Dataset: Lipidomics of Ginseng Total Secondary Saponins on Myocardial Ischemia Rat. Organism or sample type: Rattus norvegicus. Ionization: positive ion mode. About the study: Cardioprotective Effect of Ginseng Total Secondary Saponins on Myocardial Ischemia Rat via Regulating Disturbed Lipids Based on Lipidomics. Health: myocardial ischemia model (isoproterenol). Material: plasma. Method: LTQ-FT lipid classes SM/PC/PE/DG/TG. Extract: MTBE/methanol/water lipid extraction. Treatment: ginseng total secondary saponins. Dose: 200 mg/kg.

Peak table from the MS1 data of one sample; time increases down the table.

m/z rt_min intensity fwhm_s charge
928.665 7.35 4.5e3 4 -
793.599 7.37 6.3e3 28 -
810.626 7.54 1.6e4 20 -
522.295 8.35 1.1e4 10 -
510.340 8.49 6.7e3 5 -
508.363 8.62 7.7e3 6 -
506.361 8.67 1.6e4 8 -
680.515 8.70 9.7e3 22 -
441.189 8.75 5.3e3 8 -
567.404 9.46 1.1e4 7 -
517.371 9.52 1.4e4 6 -
466.329 9.58 1.7e4 6 -
448.290 9.63 1.3e4 13 -
480.157 9.64 1.4e4 5 -
588.411 9.72 6.9e3 7 -
927.661 9.74 1.2e4 6 -
404.236 9.84 8.2e3 18 -
471.270 9.91 1.5e4 6 -
448.291 9.94 1.6e4 12 -
552.389 9.98 4.6e3 8 -
507.170 10.02 1.2e4 7 -
517.371 10.02 7.2e3 10 -
832.635 10.14 1.6e4 7 -
816.582 10.19 1.1e4 9 -
788.610 10.20 1.2e4 8 -
656.530 10.28 1.3e4 6 -
749.448 10.31 1.7e4 5 -
927.662 10.39 1.4e4 10 -
566.418 10.39 1.1e4 4 -
793.598 10.40 1.6e4 25 -
698.545 10.49 5.2e3 6 -
471.270 10.56 1.7e4 6 -
681.494 10.56 1.7e4 5 -
659.481 10.56 1.7e4 5 2
588.410 10.56 1.1e4 24 -
448.291 10.64 1.1e4 16 -
571.931 10.65 1.4e4 3 -
496.338 10.71 8.2e3 6 -
622.444 10.73 1.4e4 5 -
471.270 10.73 1.4e4 9 -
510.452 10.73 7.8e3 10 -
849.568 10.84 1.1e4 6 -
463.319 10.85 1.2e4 9 -
837.622 10.87 1.7e4 11 1
494.403 10.87 1.5e4 9 -
436.342 10.87 7.4e3 7 -
520.436 11.01 1.5e4 9 -
684.560 11.15 6.4e3 5 -
460.325 11.19 1.5e4 9 -
404.236 11.33 7.4e3 11 -
448.290 11.46 1.2e4 11 -
419.316 11.49 1.5e4 7 -
471.270 11.52 9.6e3 12 -
831.575 11.53 1.5e4 9 1
734.533 11.55 1.1e4 7 -
449.338 11.57 5.3e3 6 -
524.371 11.66 1.6e4 6 -
810.537 13.98 9.5e3 7 -
650.624 14.03 1.5e4 5 -
942.711 14.20 1.6e4 5 -
442.389 14.39 1.7e4 5 -
462.401 15.56 1.7e4 4 -
680.480 16.49 1.6e4 8 -
824.771 16.57 1.1e4 5 -
811.631 16.57 1.0e4 10 -
901.802 16.64 1.5e4 5 -
921.774 16.69 1.7e4 9 -
762.528 16.72 1.3e4 14 -
782.569 16.78 1.1e4 4 -
896.770 17.14 1.5e4 18 -
924.805 17.22 1.5e4 14 -
566.382 17.24 1.2e4 11 -
566.428 17.24 1.0e4 5 -
782.569 17.27 1.2e4 16 -
767.564 17.28 1.4e4 10 -
441.188 17.30 1.1e4 6 -
921.773 17.31 1.6e4 33 -
898.787 17.36 1.6e4 23 -
759.572 17.42 1.4e4 11 -
413.266 17.43 1.4e4 7 -
900.801 17.51 1.0e4 5 -
471.270 17.77 1.5e4 12 -
798.587 17.79 1.7e4 7 -
811.627 17.82 1.1e4 11 -
787.606 17.85 8.7e3 7 -
877.805 17.86 1.3e4 14 -
948.887 17.94 1.0e4 10 -
896.769 17.95 1.6e4 33 -
811.603 17.95 1.3e4 28 -
459.322 17.97 1.7e4 4 -
413.266 18.09 1.3e4 11 -
922.787 18.20 1.7e4 19 -
759.574 18.21 1.3e4 10 -
566.382 18.26 1.3e4 12 -
787.604 18.31 1.5e4 16 -
680.480 18.31 9.6e3 19 -
441.189 18.44 1.2e4 8 -
811.627 18.44 1.1e4 7 -
762.528 18.44 1.0e4 17 -
759.573 18.47 1.7e4 6 -
922.786 18.49 1.3e4 25 -
740.519 18.49 1.2e4 7 -
442.389 18.51 1.6e4 21 -
429.240 18.55 8.5e3 9 -
898.787 18.57 1.2e4 17 -
811.604 18.64 1.6e4 16 -
798.589 18.66 1.3e4 14 -
876.803 18.70 1.7e4 11 -
782.568 18.73 1.5e4 13 -
920.771 18.78 1.7e4 12 -
588.410 18.78 1.6e4 41 -
442.389 18.80 1.7e4 13 -
413.266 18.83 1.5e4 6 -
806.569 18.83 1.3e4 13 -
896.769 18.83 1.2e4 13 -
815.492 18.84 1.3e4 14 -
924.804 18.86 6.5e3 6 -
873.774 18.87 1.3e4 12 -
873.774 19.00 1.7e4 25 -
920.770 19.06 1.7e4 9 -
806.569 19.10 1.3e4 12 -
810.537 19.10 1.1e4 16 -
680.480 19.24 1.2e4 7 -
429.240 19.26 8.0e3 6 -
804.547 19.27 1.4e4 18 -
811.604 19.29 1.5e4 52 -
762.528 19.29 1.3e4 30 -
900.802 19.29 1.2e4 6 -
898.786 19.29 9.9e3 9 -
566.382 19.30 1.4e4 13 -
798.587 19.32 9.8e3 7 -
471.270 19.33 1.7e4 31 -
921.774 19.36 1.2e4 19 -
922.787 19.38 1.5e4 8 -
442.389 19.40 1.6e4 26 -
811.627 19.43 1.4e4 9 -
413.266 19.46 1.4e4 31 -
763.532 19.49 1.0e4 7 -
810.533 19.50 6.5e3 7 -
976.928 19.53 1.6e4 14 1
922.787 19.53 1.4e4 17 -
898.788 19.53 1.1e4 6 -
896.771 19.53 1.1e4 18 -
787.603 19.58 1.0e4 7 -
698.546 19.58 6.9e3 5 -
680.480 19.60 9.0e3 6 -
429.241 19.63 1.2e4 6 -
404.236 19.63 9.1e3 6 -
680.479 19.76 9.0e3 13 -
875.788 19.79 1.6e4 18 -
920.770 19.95 1.5e4 16 -
787.605 20.02 1.5e4 5 -
471.270 20.06 1.3e4 6 -
921.774 20.06 8.7e3 14 -
873.773 20.07 1.5e4 11 -
798.588 20.07 8.1e3 6 -
566.382 20.10 1.2e4 6 -
811.628 20.16 1.6e4 11 -
896.770 20.21 1.4e4 18 -
811.604 20.21 1.4e4 18 -
804.546 20.29 1.3e4 16 -
426.218 20.30 7.4e3 5 -
1004.960 20.32 1.0e4 6 -
404.236 20.36 6.6e3 6 -
806.569 20.42 1.4e4 6 -
583.455 20.42 5.8e3 6 -
896.770 20.44 1.4e4 7 -
810.537 20.44 3.9e3 4 -
441.189 20.46 1.4e4 22 -
740.519 20.47 8.4e3 17 -
811.628 20.49 1.3e4 7 -
816.496 20.56 7.8e3 5 -
921.774 20.61 8.1e3 18 -
782.569 20.63 1.7e4 10 -
787.604 20.63 1.2e4 13 -
834.599 20.63 1.1e4 6 -
873.773 20.64 1.3e4 26 -
566.428 20.66 1.1e4 6 -
442.389 20.67 1.5e4 29 -
806.569 20.67 1.2e4 16 -
759.573 20.70 1.7e4 73 -
566.382 20.78 1.4e4 19 -
798.587 20.81 1.2e4 6 -
922.787 20.87 8.3e3 5 -
441.189 20.89 1.0e4 9 -
429.240 20.89 8.8e3 18 -
896.771 20.93 8.4e3 9 -
787.602 20.95 1.3e4 13 -
680.477 20.98 8.0e3 10 -
588.409 21.04 1.4e4 5 -
875.790 21.06 1.2e4 18 -
873.772 21.09 1.1e4 7 -
896.769 21.18 8.8e3 6 -
811.604 21.24 1.2e4 14 -
566.381 21.27 1.2e4 6 -
875.789 21.29 1.5e4 16 -
806.568 21.30 8.5e3 4 -
787.604 21.32 1.2e4 18 -
782.569 21.33 1.2e4 22 -
698.545 21.35 1.0e4 8 -
442.389 21.41 1.1e4 22 -
638.571 21.41 7.4e3 6 -
471.270 21.43 1.1e4 17 -
740.520 21.43 8.9e3 22 -
876.803 21.46 8.6e3 6 -
898.786 21.58 8.8e3 11 -
804.545 21.61 1.2e4 9 -
811.628 21.61 9.0e3 9 -
566.381 21.63 7.5e3 9 -
875.789 21.66 1.1e4 15 -
762.527 21.69 1.3e4 11 -
920.771 21.76 1.3e4 6 1
787.603 21.76 1.1e4 7 -
804.546 21.78 1.1e4 13 -
429.240 21.80 1.1e4 20 -
873.772 21.80 9.5e3 7 -
896.770 21.84 1.4e4 3 -
811.628 22.00 1.2e4 19 -
454.293 22.03 8.8e3 9 -
588.409 22.09 1.4e4 9 -
827.440 22.09 1.3e4 6 -
898.788 22.09 9.6e3 8 -
762.528 22.09 8.5e3 4 -
471.270 22.10 1.3e4 32 -
896.771 22.10 8.9e3 11 -
834.600 22.10 7.2e3 6 -
680.480 22.10 6.8e3 12 -
875.789 22.17 1.3e4 43 -
921.773 22.17 7.0e3 6 -
429.240 22.27 7.6e3 13 -
441.188 22.34 1.3e4 29 -
804.545 22.35 1.6e4 6 -
806.569 22.47 1.3e4 16 -
787.605 22.47 1.3e4 4 -
602.395 22.52 1.5e4 8 -
426.218 22.57 8.6e3 6 -
816.495 22.60 9.1e3 10 -
787.604 22.66 1.1e4 16 -
698.545 22.66 9.7e3 11 -
762.528 22.66 9.4e3 18 -
404.236 22.66 9.3e3 13 -
588.410 22.69 1.3e4 8 -
442.389 22.75 1.3e4 68 -
782.569 22.77 1.4e4 56 -
875.790 22.81 9.6e3 41 -
811.628 22.84 1.1e4 22 -
442.389 22.86 1.1e4 25 -
827.439 22.86 9.6e3 7 -
602.395 22.88 1.1e4 11 -
441.188 22.91 1.3e4 8 -
804.546 22.94 1.1e4 20 -
404.236 23.01 7.0e3 20 -
922.786 23.09 1.0e4 17 -
782.569 23.09 9.6e3 6 -
566.382 23.11 9.6e3 8 -
471.270 23.15 1.4e4 28 -
922.707 23.15 6.9e3 8 -
588.409 23.26 1.0e4 27 -
782.569 23.28 1.2e4 6 -
787.602 23.28 9.6e3 6 -
602.395 23.28 8.6e3 8 -
413.266 23.29 1.3e4 8 -
920.770 23.29 1.2e4 23 -
816.494 23.31 8.3e3 7 -
759.573 23.43 1.1e4 18 -
471.270 23.52 1.4e4 15 -
811.605 23.52 1.2e4 11 -
698.544 23.52 1.0e4 11 -
404.236 23.57 8.6e3 6 -
588.410 23.63 1.0e4 8 -
787.604 23.77 9.3e3 11 -
896.770 23.79 6.8e3 4 -
811.604 23.90 9.8e3 13 -
